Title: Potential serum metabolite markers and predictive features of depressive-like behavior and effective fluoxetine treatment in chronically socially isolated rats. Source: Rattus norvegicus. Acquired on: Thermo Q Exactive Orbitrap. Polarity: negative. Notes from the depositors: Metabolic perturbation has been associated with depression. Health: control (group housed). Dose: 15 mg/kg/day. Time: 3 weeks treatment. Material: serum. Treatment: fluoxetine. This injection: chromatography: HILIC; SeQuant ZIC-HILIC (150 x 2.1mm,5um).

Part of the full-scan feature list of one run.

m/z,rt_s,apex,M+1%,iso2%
269.0876,752,2.5e5,11,-
227.1041,752,2.3e5,10,-
307.1145,752,1.5e5,16,-
351.0568,752,6.5e4,-,-
247.0435,752,3.9e4,-,-
307.0644,752,3.2e4,-,-
230.0648,752,2.8e4,-,-
295.0909,752,2.7e4,-,-
360.9737,752,2.5e4,-,-
858.4584,752,1.9e4,-,-
119.9483,752,1.8e4,-,-
215.0102,752,1.2e4,-,-
118.0603,752,1.0e4,-,-
165.0316,752,1.0e4,-,-
126.9062,752,8.9e3,-,-
400.1117,756,6.6e4,-,-
215.0334,756,5.0e4,-,-
129.0206,756,4.7e4,-,-
281.1075,756,3.7e4,-,-
300.1928,756,2.6e4,-,-
217.0299,756,2.1e4,-,-
117.9300,756,1.8e4,-,-
130.9588,756,1.3e4,-,-
173.0826,756,1.2e4,-,-
160.0228,756,9.5e3,-,-
225.0498,759,6.0e5,-,-
104.0365,759,4.4e5,-,-
89.0222,759,2.9e5,-,-
126.9372,759,2.7e5,-,-
141.0681,759,2.4e5,-,-
159.0785,759,3.5e4,-,-
181.0609,759,1.4e4,-,-
361.0225,762,5.1e4,-,-
144.0313,762,3.6e4,-,-
175.0867,766,4.4e5,-,-
133.0154,766,3.7e5,-,-
149.0465,766,3.7e5,5,-
132.0808,766,3.7e5,-,-
147.0310,766,3.6e5,-,-
157.0628,766,3.4e5,-,-
237.0843,766,2.3e5,-,-
210.0656,766,2.3e5,-,-
231.9319,766,1.9e5,-,-
220.0943,766,1.8e5,-,-
114.0573,766,1.4e5,-,-
175.0733,766,1.3e5,-,-
117.0206,766,1.3e5,-,-
310.0632,766,1.1e5,-,-
439.1534,766,9.9e4,-,-
320.0184,766,9.6e4,-,-
232.0472,766,7.4e4,-,-
221.0127,766,7.4e4,-,-
633.2078,766,7.2e4,-,-
264.1200,766,6.5e4,-,-
152.0034,766,5.9e4,-,-
136.0342,766,5.5e4,-,-
212.0626,766,5.4e4,-,-
302.0316,766,4.9e4,-,-
197.0559,766,4.9e4,-,-
115.0050,766,4.7e4,-,-
150.9989,766,3.1e4,-,-
187.0425,766,3.1e4,-,-
187.9427,766,2.7e4,-,-
118.0174,766,2.3e4,-,-
234.0442,766,2.1e4,-,-
232.9317,766,2.0e4,-,-
194.0826,766,2.0e4,-,-
191.9328,766,1.9e4,-,-
165.0377,766,1.8e4,-,-
77.0155,766,1.3e4,-,-
802.5606,766,1.0e4,-,-
156.0062,766,1.0e4,-,-
72.0172,766,9.9e3,-,-
286.0601,769,2.2e5,10,-
259.0657,769,6.2e4,-,-
286.1019,769,5.0e4,-,-
171.0421,769,4.8e4,-,-
284.1250,769,3.9e4,-,-
189.0524,769,3.6e4,-,-
378.0508,769,3.0e4,-,-
112.0166,769,2.5e4,-,-
226.0837,769,2.1e4,-,-
99.9267,769,2.0e4,-,-
293.0989,769,1.7e4,-,-
146.0259,769,8.3e3,-,-
169.0879,769,8.3e3,-,-
101.0254,772,5.4e5,-,-
250.0933,772,5.0e4,-,-
126.0322,772,3.6e4,-,-
267.0720,772,2.2e4,-,-
446.0377,772,1.7e4,-,-
157.0128,776,3.2e5,-,-
632.2045,776,2.7e5,-,-
269.0877,776,2.6e5,9,-
201.0387,776,2.5e5,-,-
181.0297,776,1.8e5,-,-
312.1088,776,1.3e5,-,-
97.0127,776,9.9e4,-,-
832.8755,776,9.1e4,92,-
140.9873,776,4.9e4,-,-
89.0153,776,4.2e4,-,-
259.0933,776,2.1e4,-,-
203.0180,776,2.1e4,-,-
540.3302,776,1.9e4,-,-
634.2102,776,1.6e4,-,-
173.9634,776,1.4e4,-,-
195.0401,776,1.3e4,-,-
340.9597,776,1.2e4,-,-
268.0859,779,3.8e5,-,-
61.9882,779,3.5e5,-,-
155.0473,779,3.6e4,-,-
126.0209,779,3.4e4,-,-
112.9910,779,2.6e4,-,-
529.7548,779,2.4e4,-,-
135.0337,779,1.3e4,-,-
122.0342,779,1.2e4,-,-
308.9960,779,1.1e4,-,-
89.0430,779,1.1e4,-,-
178.0448,779,9.1e3,-,-
303.1308,782,5.3e5,12,-
296.0862,782,3.4e5,-,-
86.0002,782,2.2e5,-,-
401.2152,782,2.1e5,19,-
549.1668,782,1.7e5,-,-
71.0139,782,1.3e5,-,-
282.0358,782,1.2e5,-,-
243.9680,782,8.8e4,-,-
66.0097,782,8.5e4,-,-
364.0737,782,7.2e4,-,-
178.0729,782,7.2e4,-,-
256.0940,782,7.0e4,-,-
171.9479,782,5.5e4,-,-
325.1128,782,5.0e4,-,-
242.0521,782,4.3e4,-,-
266.0880,782,4.2e4,-,-
350.0233,782,2.9e4,-,-
354.0460,782,1.4e4,-,-
163.0623,782,1.1e4,-,-
235.9539,782,9.5e3,-,-
89.0475,786,7.8e4,-,-
255.0599,786,7.2e4,-,-
216.0994,786,5.2e4,-,-
220.0078,786,4.4e4,-,-
112.9831,786,2.8e4,-,-
500.0481,786,1.7e4,-,-
201.0523,786,1.4e4,-,-
121.0056,786,1.4e4,-,-
89.0462,789,3.6e4,-,-
355.0882,789,1.8e4,-,-
114.9354,789,1.3e4,-,-
132.0678,789,1.0e4,-,-
126.9063,789,1.0e4,-,-
104.0364,792,2.1e5,-,-
131.0474,792,1.4e5,-,-
293.0812,792,1.2e5,-,-
129.9769,792,8.4e4,-,-
224.9998,792,5.0e4,-,-
236.0778,792,4.3e4,-,-
89.0361,792,2.7e4,-,-
292.9866,792,2.6e4,-,-
307.0644,792,2.6e4,-,-
387.1144,792,2.4e4,-,-
651.3149,792,2.4e4,-,-
360.9740,792,2.2e4,-,-
309.1301,792,1.9e4,-,-
312.1301,792,1.8e4,-,-
452.9226,792,1.6e4,-,-
568.3619,792,9.8e3,-,-
89.0225,795,3.4e5,-,-
174.0028,795,3.2e5,-,-
146.9671,795,2.1e5,-,-
83.0255,795,7.7e4,-,-
228.0631,795,5.9e4,-,-
248.9605,795,4.9e4,-,-
645.8029,795,2.6e4,-,-
218.9638,795,2.4e4,-,-
384.9354,795,2.2e4,-,-
102.0207,795,1.7e4,-,-
159.8704,795,1.7e4,-,-
428.9614,795,1.3e4,-,-
294.1792,795,9.2e3,-,-
75.0090,799,4.4e5,-,-
202.0840,799,7.1e4,-,-
215.0334,799,6.8e4,-,-
172.9586,799,4.5e4,-,-
280.0284,799,4.4e4,-,-
205.0835,799,3.7e4,-,-
262.9895,799,3.5e4,-,-
154.9485,799,2.7e4,-,-
336.1412,799,2.6e4,-,-
160.8979,799,2.5e4,-,-
104.9549,799,2.3e4,-,-
187.0087,799,1.8e4,-,-
250.0183,799,1.7e4,-,-
157.0376,799,1.2e4,-,-
232.9250,799,9.8e3,-,-
164.0363,799,8.5e3,-,-
139.0161,799,8.3e3,-,-
61.9882,802,4.2e5,-,-
275.0319,802,3.7e5,-,-
126.9371,802,3.3e5,-,-
128.9342,802,2.4e5,-,-
124.0086,802,1.0e5,-,-
314.0187,802,9.2e4,-,-
343.0192,802,8.0e4,-,-
296.0079,802,5.5e4,-,-
259.0128,802,4.4e4,-,-
280.1037,802,3.3e4,-,-
649.2032,802,2.4e4,-,-
217.0300,802,2.1e4,-,-
229.9526,802,1.8e4,-,-
217.0833,802,1.5e4,-,-
80.9172,802,1.3e4,-,-
258.0748,802,1.0e4,-,-
564.3303,802,9.9e3,-,-
172.0625,802,9.0e3,-,-
696.3268,806,1.8e5,63,-
239.0347,806,9.2e4,-,-
300.1200,806,2.7e4,-,-
208.9351,806,8.5e3,-,-
580.2785,809,5.4e5,52,-
666.3212,809,5.0e5,64,-
260.0887,809,6.7e4,-,-
147.0423,809,5.1e4,-,-
89.0345,809,4.5e4,-,-
241.1309,809,3.1e4,-,-
591.2693,809,2.8e4,-,-
286.1772,809,2.6e4,-,-
126.9372,812,3.3e5,-,-
648.1997,812,9.8e4,-,-
70.1472,812,5.8e4,-,-
188.9870,812,4.9e4,-,-
129.0206,812,4.0e4,-,-
677.8131,812,1.2e4,-,-
238.9319,812,9.1e3,-,-
234.0234,812,8.8e3,-,-
641.7933,816,1.2e5,59,-
652.7837,816,2.8e4,-,-
78.9593,816,2.1e4,-,-
112.9911,816,2.0e4,-,-
77.0156,816,1.3e4,-,-
265.1479,816,9.3e3,-,-
146.9397,819,2.5e5,-,-
307.1146,819,4.2e4,-,-
786.3517,819,4.1e4,93,-
89.0016,819,3.5e4,-,-
258.9156,819,2.7e4,-,-
724.8384,819,2.4e4,62,-
657.7619,819,2.4e4,63,-
306.9992,819,1.7e4,-,-
244.0937,819,1.6e4,-,-
326.9032,819,1.4e4,-,-
121.9453,819,1.2e4,-,-
180.9183,819,1.2e4,-,-
234.9550,819,9.2e3,-,-
115.0221,819,8.7e3,-,-
126.9371,823,3.5e5,4,-
89.0155,823,4.3e4,-,-
119.9483,823,3.6e4,-,-
94.9258,823,1.6e4,-,-
323.1460,823,1.5e4,-,-
245.0527,823,1.1e4,-,-
125.0369,823,8.5e3,-,-
132.8691,826,5.0e5,-,-
61.9883,826,4.5e5,-,-
129.0570,826,3.3e5,-,-
118.9054,826,1.6e5,-,-
116.9084,826,1.5e5,-,-
136.8643,826,1.4e5,-,-
110.9866,826,8.7e4,-,-
258.0386,826,8.2e4,-,-
202.0840,826,6.2e4,-,-
161.0577,826,5.1e4,-,-
180.0787,826,4.3e4,-,-
160.8430,826,4.2e4,-,-
162.8401,826,4.0e4,-,-
336.8587,826,3.5e4,-,-
136.0891,826,3.5e4,-,-
197.9638,826,2.0e4,-,-
259.1197,826,1.8e4,-,-
238.9498,826,1.7e4,-,-
145.9428,826,1.5e4,-,-
170.8718,826,1.2e4,-,-
164.8370,826,1.1e4,-,-
273.1203,829,8.7e4,-,-
89.0027,829,7.7e4,-,-
232.0941,829,3.1e4,-,-
112.9838,829,2.2e4,-,-
170.9452,829,1.1e4,-,-
333.0591,833,3.0e5,-,-
129.0206,833,3.5e4,-,-
145.0993,833,1.6e4,-,-
101.0254,836,3.6e5,-,-
559.2036,836,2.2e5,-,-
356.0987,836,1.3e5,-,-
104.0364,836,1.3e5,-,-
319.0911,836,3.9e4,-,-
152.9969,836,2.4e4,-,-
204.0486,836,1.9e4,-,-
294.0691,836,1.8e4,-,-
448.0314,836,1.7e4,-,-
171.0073,836,1.6e4,-,-
482.1016,836,1.3e4,-,-
127.0045,836,1.1e4,-,-
386.0619,836,1.0e4,-,-
370.0883,839,2.5e5,14,-
346.1271,839,1.4e5,17,-
292.0722,839,6.7e4,-,-
627.1913,839,6.1e4,-,-
438.0755,839,4.3e4,-,-
163.9093,839,3.0e4,-,-
168.0440,839,2.6e4,-,-
75.5269,839,2.6e4,-,-
78.9595,839,2.3e4,-,-
266.0881,839,1.7e4,-,-
414.1149,839,1.6e4,-,-
186.9237,839,1.3e4,-,-
671.2181,839,1.2e4,-,-
180.9244,839,1.2e4,-,-
739.2034,839,1.0e4,-,-
118.0605,839,8.8e3,-,-
201.0387,843,4.4e5,6,-
155.8752,843,2.0e5,-,-
157.8731,843,9.6e4,-,-
247.0435,843,3.9e4,-,-
159.8704,843,2.5e4,-,-
224.0682,843,1.9e4,-,-
165.9068,843,1.6e4,-,-
747.3468,843,1.6e4,-,-
199.0231,843,1.5e4,-,-
140.0113,843,1.0e4,-,-
182.9222,843,8.6e3,-,-
154.9972,843,8.5e3,-,-
661.3056,846,2.7e4,66,-
185.0130,846,2.3e4,-,-
160.0229,846,1.2e4,-,-
114.0291,846,8.5e3,-,-
132.8691,853,4.4e5,-,-
134.8663,853,3.2e5,-,-
124.0086,853,7.7e4,-,-
195.9927,853,5.0e4,-,-
152.0033,853,3.1e4,-,-
217.9744,853,1.1e4,-,-
172.0989,853,9.1e3,-,-
75.0090,856,3.9e5,-,-
86.0002,856,1.7e5,-,-
237.0554,856,1.2e5,-,-
89.0032,856,6.4e4,-,-
711.8292,856,5.1e4,67,-
89.0378,856,1.2e4,-,-
175.0062,856,1.0e4,-,-
176.8441,856,8.7e3,-,-
127.0048,859,1.1e4,-,-
61.9883,863,6.0e5,-,-
101.0254,863,3.5e5,-,-
118.0524,863,1.9e5,-,-
89.0339,863,4.0e4,-,-
138.0320,863,3.1e4,-,-
92.9286,863,2.5e4,-,-
148.9810,863,1.7e4,-,-
171.9874,863,1.1e4,-,-
280.0285,863,1.0e4,-,-
63.9925,863,8.7e3,-,-
80.9172,863,8.6e3,-,-
227.1154,866,5.3e5,11,-
129.0571,866,3.4e5,-,-
174.0028,866,3.1e5,-,-
91.0293,866,2.4e5,-,-
86.0002,866,2.1e5,-,-
118.9054,866,1.8e5,-,-
116.9085,866,1.7e5,-,-
146.9842,866,4.6e4,-,-
138.8614,866,2.5e4,-,-
249.0969,866,2.3e4,-,-
197.0230,866,1.6e4,-,-
308.9962,866,1.4e4,-,-
126.9063,866,1.1e4,-,-
180.8796,866,9.3e3,-,-
75.0090,869,4.3e5,-,-
711.2189,869,1.7e4,-,-
406.9670,869,1.2e4,-,-
95.0257,869,1.1e4,-,-
110.0010,869,9.7e3,-,-
101.0254,872,3.4e5,-,-
71.0139,872,1.1e5,-,-
215.0334,872,9.9e4,7,34
243.1714,872,4.5e4,-,-
131.9857,872,3.3e4,-,-
208.9614,872,1.8e4,-,-
342.9571,872,1.2e4,-,-
568.3617,872,1.0e4,-,-
383.0058,872,9.6e3,-,-
221.9738,876,7.1e4,19,-
242.0521,876,6.5e4,-,-
89.0345,876,5.3e4,-,-
148.9508,876,2.5e4,-,-
340.9600,876,1.1e4,-,-
408.9334,876,1.0e4,-,-
406.9543,876,8.5e3,-,-
226.9665,879,6.0e4,14,19
